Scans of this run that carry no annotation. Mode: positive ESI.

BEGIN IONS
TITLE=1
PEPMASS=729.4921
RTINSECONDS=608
685.437 999
686.439 390
687.430 159
725.476 77
725.835 139
726.170 104
726.497 62
727.030 65
727.533 59
729.495 567
END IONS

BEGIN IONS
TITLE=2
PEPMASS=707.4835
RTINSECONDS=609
181.113 106
221.115 93
233.175 119
309.281 132
539.411 98
621.435 108
677.458 95
702.918 98
705.493 181
707.479 999
END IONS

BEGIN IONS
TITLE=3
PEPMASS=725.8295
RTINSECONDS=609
608.392 127
685.436 999
686.435 464
687.446 114
706.480 94
722.494 121
722.972 89
724.178 114
724.243 220
725.837 280
END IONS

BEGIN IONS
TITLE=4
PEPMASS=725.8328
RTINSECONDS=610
309.285 86
495.269 95
648.496 93
685.439 999
686.444 636
687.444 183
723.500 203
723.992 153
724.256 136
725.826 747
END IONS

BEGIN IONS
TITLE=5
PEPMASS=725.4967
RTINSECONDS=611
101.099 97
267.167 78
371.239 84
685.441 999
686.439 509
687.437 153
688.165 111
723.304 137
723.961 102
725.493 808
END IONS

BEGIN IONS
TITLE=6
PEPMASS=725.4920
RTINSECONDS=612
247.829 135
380.248 135
657.816 115
685.435 596
686.439 236
706.476 135
723.290 222
723.502 186
723.835 135
725.494 999
END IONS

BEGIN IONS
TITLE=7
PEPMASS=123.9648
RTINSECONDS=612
83.059 433
123.962 999
END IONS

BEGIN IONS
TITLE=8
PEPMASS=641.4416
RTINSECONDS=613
182.054 115
200.975 105
309.277 149
471.045 111
489.258 111
501.202 115
606.932 132
638.779 122
639.338 155
641.446 999
END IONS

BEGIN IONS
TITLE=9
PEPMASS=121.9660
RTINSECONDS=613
94.043 49
107.072 52
121.966 999
END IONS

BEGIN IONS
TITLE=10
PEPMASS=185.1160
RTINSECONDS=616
114.955 116
115.966 108
116.970 125
121.964 65
132.965 185
133.970 65
143.961 196
161.969 202
179.977 187
185.114 999
END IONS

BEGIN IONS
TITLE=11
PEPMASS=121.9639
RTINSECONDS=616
120.982 48
121.966 999
122.094 73
END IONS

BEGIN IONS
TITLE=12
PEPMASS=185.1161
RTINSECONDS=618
114.958 293
115.962 350
116.973 161
132.970 99
133.971 114
143.045 111
143.960 386
148.963 233
161.967 344
185.113 999
END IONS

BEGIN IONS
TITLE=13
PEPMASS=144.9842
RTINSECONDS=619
121.966 999
122.968 15
123.964 46
131.961 378
132.960 16
133.964 14
144.982 362
END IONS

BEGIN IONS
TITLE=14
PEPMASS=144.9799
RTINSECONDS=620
121.965 999
123.962 52
131.960 314
144.982 281
END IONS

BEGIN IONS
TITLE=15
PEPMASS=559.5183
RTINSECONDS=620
123.040 35
165.050 27
179.101 37
227.128 34
345.138 28
459.424 32
553.288 31
557.328 34
557.364 39
559.519 999
END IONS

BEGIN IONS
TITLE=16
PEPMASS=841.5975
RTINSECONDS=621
251.128 437
286.846 400
325.226 450
370.230 612
807.055 462
838.074 687
838.541 462
839.914 500
839.962 787
840.060 999
END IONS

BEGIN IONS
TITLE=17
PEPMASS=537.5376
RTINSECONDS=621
123.073 78
253.267 76
276.146 76
281.298 488
282.280 999
283.282 370
299.318 141
300.307 99
535.312 94
537.539 631
END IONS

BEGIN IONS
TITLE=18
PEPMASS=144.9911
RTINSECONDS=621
103.959 11
121.965 999
123.964 60
131.961 343
133.962 12
END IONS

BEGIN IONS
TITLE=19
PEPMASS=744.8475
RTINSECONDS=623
134.980 186
265.107 248
267.179 217
308.022 192
435.655 300
467.816 217
741.526 202
742.587 197
743.192 274
744.846 999
END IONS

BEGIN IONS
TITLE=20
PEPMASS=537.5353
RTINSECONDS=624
281.295 270
282.238 33
282.282 719
283.287 177
299.304 164
300.319 36
310.318 43
521.221 24
535.325 26
537.537 999
END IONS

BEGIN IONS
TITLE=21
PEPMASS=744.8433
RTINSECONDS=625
204.096 172
338.983 153
345.741 188
483.796 153
675.173 138
699.984 138
725.505 176
742.844 199
743.194 310
744.842 999
END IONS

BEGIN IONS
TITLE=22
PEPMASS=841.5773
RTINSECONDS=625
314.179 145
333.134 145
817.606 160
822.316 190
838.067 240
838.578 220
839.116 140
839.619 280
839.836 160
841.583 999
END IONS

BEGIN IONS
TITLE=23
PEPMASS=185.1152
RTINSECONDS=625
114.954 260
115.964 105
132.967 225
140.995 93
143.956 337
148.960 167
161.967 190
163.966 197
167.077 65
185.115 999
END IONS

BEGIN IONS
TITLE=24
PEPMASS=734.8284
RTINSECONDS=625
186.126 548
257.163 532
358.222 596
515.326 628
657.329 596
699.477 564
731.476 999
732.529 628
733.035 838
734.830 919
END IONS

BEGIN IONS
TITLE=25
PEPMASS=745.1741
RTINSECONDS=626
117.090 199
322.210 252
344.890 146
438.296 248
603.648 150
742.844 192
743.018 150
743.256 146
743.525 154
745.177 999
END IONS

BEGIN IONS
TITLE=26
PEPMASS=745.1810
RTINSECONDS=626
117.090 107
273.198 81
380.254 107
670.453 113
670.956 126
742.593 98
743.214 81
743.259 87
743.536 109
745.174 999
END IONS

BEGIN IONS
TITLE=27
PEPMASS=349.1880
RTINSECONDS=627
148.081 37
151.084 51
247.096 39
277.265 39
331.306 58
333.198 37
347.121 41
347.164 71
347.378 37
349.186 999
END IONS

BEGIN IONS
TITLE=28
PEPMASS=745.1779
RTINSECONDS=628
211.058 91
228.821 86
331.228 126
438.291 100
493.680 86
742.010 95
742.504 156
743.190 88
743.514 277
745.178 999
END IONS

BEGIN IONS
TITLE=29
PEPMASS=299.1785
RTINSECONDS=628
88.074 97
171.087 54
173.043 54
174.004 131
212.986 57
240.083 60
278.027 80
282.979 60
297.173 74
299.180 999
END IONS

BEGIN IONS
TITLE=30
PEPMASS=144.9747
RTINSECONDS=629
121.965 999
123.965 44
131.960 288
133.955 13
END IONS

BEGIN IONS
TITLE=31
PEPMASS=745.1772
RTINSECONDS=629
117.085 47
273.169 60
279.207 63
467.323 79
493.675 51
583.401 61
742.265 62
742.864 53
743.516 110
745.177 999
END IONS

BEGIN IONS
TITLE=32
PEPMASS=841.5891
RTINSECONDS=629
383.260 199
699.473 109
729.047 116
739.546 141
823.075 122
837.555 151
839.540 129
839.863 180
840.062 193
841.580 999
END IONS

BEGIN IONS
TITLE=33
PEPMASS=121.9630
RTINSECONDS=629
107.057 40
121.965 999
END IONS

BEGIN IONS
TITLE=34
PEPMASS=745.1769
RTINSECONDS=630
179.079 45
206.138 52
267.133 48
273.180 45
295.182 44
421.963 55
447.817 52
576.382 50
743.528 77
745.176 999
END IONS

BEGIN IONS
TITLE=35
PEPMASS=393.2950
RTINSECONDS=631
135.002 32
179.065 52
195.124 51
226.962 48
335.160 39
377.179 37
391.199 226
391.241 161
391.282 57
393.298 999
END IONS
